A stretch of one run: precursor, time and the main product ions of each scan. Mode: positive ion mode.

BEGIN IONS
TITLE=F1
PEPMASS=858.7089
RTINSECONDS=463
59.0610 3
184.0726 76
339.2886 30
352.2871 8
420.4020 9
638.5950 8
673.5672 4
673.6167 100
679.6487 8
730.5889 55
782.6638 56
800.6404 35
813.6745 4
840.6557 13
841.6827 26
841.7139 4
END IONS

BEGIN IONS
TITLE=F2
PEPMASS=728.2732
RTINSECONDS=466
339.2879 100
390.2776 61
462.2908 4
462.3044 4
587.5331 31
710.5901 5
END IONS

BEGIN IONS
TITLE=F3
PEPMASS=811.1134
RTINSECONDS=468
252.2685 5
264.2685 43
265.2717 4
282.2789 6
600.6059 4
612.6058 26
613.6109 6
614.6212 5
630.6159 71
631.6211 17
648.6266 9
792.6670 100
793.6707 44
END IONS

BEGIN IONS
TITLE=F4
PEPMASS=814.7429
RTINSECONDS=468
86.0984 3
125.0003 9
184.0731 100
185.0755 38
634.6178 4
652.6224 3
796.6752 33
812.0836 11
END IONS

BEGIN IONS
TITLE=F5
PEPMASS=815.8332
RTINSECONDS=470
125.0007 5
184.0735 100
185.0766 44
186.0782 18
797.6765 21
813.0787 7
END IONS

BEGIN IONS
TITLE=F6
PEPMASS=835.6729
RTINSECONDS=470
652.5976 11
776.5903 17
835.6638 100
END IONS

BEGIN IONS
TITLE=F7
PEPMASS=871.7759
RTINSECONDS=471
184.0730 21
264.2695 5
604.6008 14
632.6300 4
633.6226 4
686.6083 6
766.6501 40
784.6605 21
794.6760 8
795.6741 15
813.6792 100
END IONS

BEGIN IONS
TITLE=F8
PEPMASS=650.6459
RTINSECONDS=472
264.2657 11
265.2693 15
266.2750 9
283.2819 6
284.2935 3
337.2790 5
353.3048 8
602.6226 6
614.6138 11
615.5351 17
632.6240 100
650.6368 44
END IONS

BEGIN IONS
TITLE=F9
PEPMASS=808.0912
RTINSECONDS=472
184.0748 12
262.2532 29
361.2722 12
384.3888 15
387.2886 25
388.2916 39
392.2929 10
415.3232 17
416.3233 42
417.3286 17
420.3310 10
446.3385 11
447.3469 6
616.6010 15
628.5984 100
630.6183 20
646.6061 50
666.5828 42
667.5906 22
749.6258 10
790.6492 35
805.0731 7
END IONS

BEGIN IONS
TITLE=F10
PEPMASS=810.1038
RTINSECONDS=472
264.2685 19
612.6067 13
630.6163 42
648.6235 9
792.6683 100
END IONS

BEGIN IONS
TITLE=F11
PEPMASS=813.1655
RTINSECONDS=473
125.0001 4
184.0731 100
264.2683 5
265.2717 5
614.6107 4
631.6180 4
632.6249 16
633.6266 4
650.6412 8
651.6425 4
794.6748 31
795.6739 21
811.0836 8
END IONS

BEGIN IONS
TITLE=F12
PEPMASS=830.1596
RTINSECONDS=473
184.0732 14
185.0753 3
631.6262 5
632.6276 7
648.6245 13
649.6285 66
650.6335 27
651.6369 4
666.6322 16
667.6383 100
668.6451 36
687.6205 7
772.6206 15
794.6741 6
811.6756 9
812.6880 13
830.1473 6
END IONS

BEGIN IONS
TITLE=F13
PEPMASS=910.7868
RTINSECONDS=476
262.2535 9
263.2552 4
430.3360 4
490.3466 10
493.3785 7
494.3727 4
613.6064 13
630.6059 11
630.6338 6
631.6171 35
648.5957 6
649.6424 4
725.6436 4
792.6680 9
793.6690 100
793.7340 4
810.6648 5
811.6810 51
850.6207 14
850.6548 9
852.6554 17
910.7817 77
END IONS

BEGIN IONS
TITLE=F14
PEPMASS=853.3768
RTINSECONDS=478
119.0883 3
184.0652 2
184.0749 7
185.0746 2
289.2722 3
395.2229 8
459.1915 6
655.6172 7
656.6420 3
673.6334 12
735.3034 4
794.5774 18
818.6688 6
818.6929 4
834.6678 8
835.6810 25
836.6714 10
836.7128 5
842.6226 4
842.6646 16
842.6989 3
853.3718 100
END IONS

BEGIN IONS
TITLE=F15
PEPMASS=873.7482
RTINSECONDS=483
184.0729 30
687.6235 7
688.6292 100
815.6945 90
856.7164 4
END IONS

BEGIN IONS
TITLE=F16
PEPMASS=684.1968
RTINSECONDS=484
73.0468 1
147.0652 2
207.0321 2
221.0859 7
266.9992 2
281.0490 4
295.1051 3
324.9823 1
341.0169 16
355.0688 11
359.0254 1
384.9498 1
400.9899 3
427.7256 1
429.0863 20
475.0139 1
489.0698 1
684.1986 100
END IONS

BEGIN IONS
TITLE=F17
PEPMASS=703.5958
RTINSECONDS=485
59.0646 37
125.0003 10
155.0082 10
184.0739 100
265.2576 6
266.2554 11
279.2687 8
311.2631 12
312.2709 6
313.2719 32
314.2815 13
339.2888 88
340.2908 82
364.2642 37
365.2597 25
390.2779 10
391.2862 15
419.2534 11
420.2599 21
562.5219 51
605.5316 12
605.5833 8
END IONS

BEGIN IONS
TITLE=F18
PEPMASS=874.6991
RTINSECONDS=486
184.0732 11
689.6404 39
816.6436 100
END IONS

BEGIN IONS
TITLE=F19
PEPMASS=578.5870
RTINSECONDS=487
266.2824 31
284.2955 5
312.3259 10
560.5783 26
578.5816 100
END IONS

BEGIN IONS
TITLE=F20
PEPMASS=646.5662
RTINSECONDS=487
203.1819 4
262.2550 30
264.2697 17
269.2233 6
280.2625 5
282.2772 3
287.2421 17
288.2394 5
342.3109 4
361.2710 11
598.5917 4
610.5856 12
611.5352 15
628.6030 100
629.5441 41
END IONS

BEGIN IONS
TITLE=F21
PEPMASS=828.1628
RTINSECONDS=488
184.0737 7
264.2689 13
618.6171 9
630.6158 39
632.6314 6
648.6263 52
666.6367 7
810.6769 100
END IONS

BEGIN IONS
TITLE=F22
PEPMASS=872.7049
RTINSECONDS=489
184.0728 9
634.6414 1
645.6380 1
652.6379 1
657.6328 3
675.6487 4
687.6227 28
693.6547 1
796.6736 1
796.7015 1
814.6874 5
837.6969 14
842.6622 1
855.7066 11
872.7034 100
END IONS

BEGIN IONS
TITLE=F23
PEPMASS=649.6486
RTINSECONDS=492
252.2704 12
253.2718 6
264.2675 48
265.2711 40
282.2796 7
283.2805 8
363.2940 4
385.3883 6
619.6147 19
630.6079 3
631.6186 100
END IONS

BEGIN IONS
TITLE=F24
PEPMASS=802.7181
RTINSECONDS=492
184.0729 100
185.0762 16
620.6301 3
621.6311 8
622.6347 26
638.6414 4
639.6435 13
640.6480 42
661.6064 22
687.6226 7
784.6757 7
END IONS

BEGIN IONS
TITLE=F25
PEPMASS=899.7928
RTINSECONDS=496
88.1136 4
264.2689 7
614.6202 6
632.6313 24
650.6434 4
794.6827 66
812.6913 33
816.6448 3
899.7971 100
END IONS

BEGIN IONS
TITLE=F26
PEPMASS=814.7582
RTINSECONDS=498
184.0732 7
264.2680 13
265.2713 13
266.2747 6
614.6196 3
615.6227 6
616.6262 18
618.6415 3
632.6300 10
633.6336 20
634.6357 48
652.6481 10
794.6810 3
796.6857 100
END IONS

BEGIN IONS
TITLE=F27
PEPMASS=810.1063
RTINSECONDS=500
184.0764 8
264.2668 18
339.2997 6
389.2988 6
390.2665 23
390.2880 40
392.2991 18
419.3443 40
419.3727 6
421.3682 100
520.4323 7
520.4587 5
630.5989 8
669.5768 5
669.6249 47
750.5635 6
774.6503 37
791.6672 23
792.6597 33
792.7002 13
792.7170 6
808.0215 9
END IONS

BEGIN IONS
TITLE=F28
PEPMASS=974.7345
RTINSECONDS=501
184.0700 13
264.2636 12
353.0334 9
632.6190 10
632.6475 18
794.6511 12
794.6794 14
794.7044 31
812.6904 36
831.7010 18
832.6754 17
842.6578 21
843.6107 8
843.6644 100
843.7295 15
857.6848 16
873.7018 8
914.6269 45
914.6757 63
956.7288 68
956.7862 8
957.5627 22
END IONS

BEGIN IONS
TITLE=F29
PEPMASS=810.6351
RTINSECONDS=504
184.0728 2
264.2660 5
388.2623 1
390.2745 1
391.3176 1
392.2899 11
419.3497 23
421.3666 4
423.3798 1
542.3571 2
605.5404 1
612.5992 2
627.5272 1
630.6153 9
648.6267 2
669.6151 10
751.5134 2
792.6628 19
810.6290 100
END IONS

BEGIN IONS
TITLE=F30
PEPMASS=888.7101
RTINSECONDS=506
184.0723 12
703.6528 5
830.6558 100
888.7026 37
END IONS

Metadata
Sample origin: Mus musculus
Study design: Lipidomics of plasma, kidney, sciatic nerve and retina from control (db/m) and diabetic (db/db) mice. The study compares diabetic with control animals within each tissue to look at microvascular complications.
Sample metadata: enos background: +/+; material: sciatic nerve; health: control; genotype: db/m
Title: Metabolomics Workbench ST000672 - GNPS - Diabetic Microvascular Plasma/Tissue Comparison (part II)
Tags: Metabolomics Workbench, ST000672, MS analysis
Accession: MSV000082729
